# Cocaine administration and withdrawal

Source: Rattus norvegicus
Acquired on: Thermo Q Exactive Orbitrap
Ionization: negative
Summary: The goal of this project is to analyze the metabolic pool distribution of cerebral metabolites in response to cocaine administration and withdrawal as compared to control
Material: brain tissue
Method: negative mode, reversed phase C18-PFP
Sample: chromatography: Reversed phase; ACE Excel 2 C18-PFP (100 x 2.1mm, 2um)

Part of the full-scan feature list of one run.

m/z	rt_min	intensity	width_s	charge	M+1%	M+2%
339.0	0.70	2.1e4	2	-	-	-
241.2	0.70	1.0e4	1	-	-	-
170.1	0.70	9.5e3	1	-	-	-
727.0	0.70	2.2e4	2	-	-	-
552.9	0.70	2.1e4	3	-	-	-
379.0	0.70	2.1e4	5	-	-	-
338.0	0.70	2.0e4	5	-	-	-
133.1	0.70	1.7e4	2	-	-	-
109.1	0.70	1.6e4	1	-	-	-
476.0	0.70	1.6e4	3	-	-	-
716.9	0.70	1.2e4	2	-	-	-
886.5	0.70	1.2e4	2	-	-	-
205.0	0.70	8.5e3	2	-	-	-
720.9	0.71	2.1e4	3	-	-	-
717.9	0.71	1.3e4	1	-	-	-
194.1	0.71	1.1e4	2	-	-	-
543.9	0.72	3.1e4	2	-	-	-
541.0	0.72	2.3e4	6	-	-	-
710.1	0.72	8.8e3	2	-	-	-
671.5	0.72	2.5e4	1	1	25	-
774.7	0.72	1.9e4	1	-	-	-
856.8	0.72	1.8e4	3	-	-	-
176.1	0.72	1.2e4	2	-	-	-
138.1	0.72	6.4e3	3	-	-	-
949.7	0.72	6.0e3	4	-	-	-
669.9	0.73	1.9e4	3	-	-	-
605.2	0.73	1.8e4	2	-	-	-
371.2	0.73	1.4e4	2	-	-	-
97.0	0.73	1.0e4	7	-	-	-
152.2	0.73	9.3e3	3	-	-	-
146.2	0.73	8.9e3	3	-	-	-
772.2	0.73	8.2e3	4	-	-	-
968.3	0.73	6.7e3	4	-	-	-
761.3	0.73	5.8e3	1	-	-	-
940.9	0.74	3.0e4	2	1	41	26
143.1	0.74	3.0e4	3	-	-	-
986.2	0.74	2.9e4	2	-	-	-
773.1	0.74	2.7e4	3	-	-	-
960.0	0.74	2.3e4	2	1	52	-
709.1	0.74	2.1e4	4	-	-	-
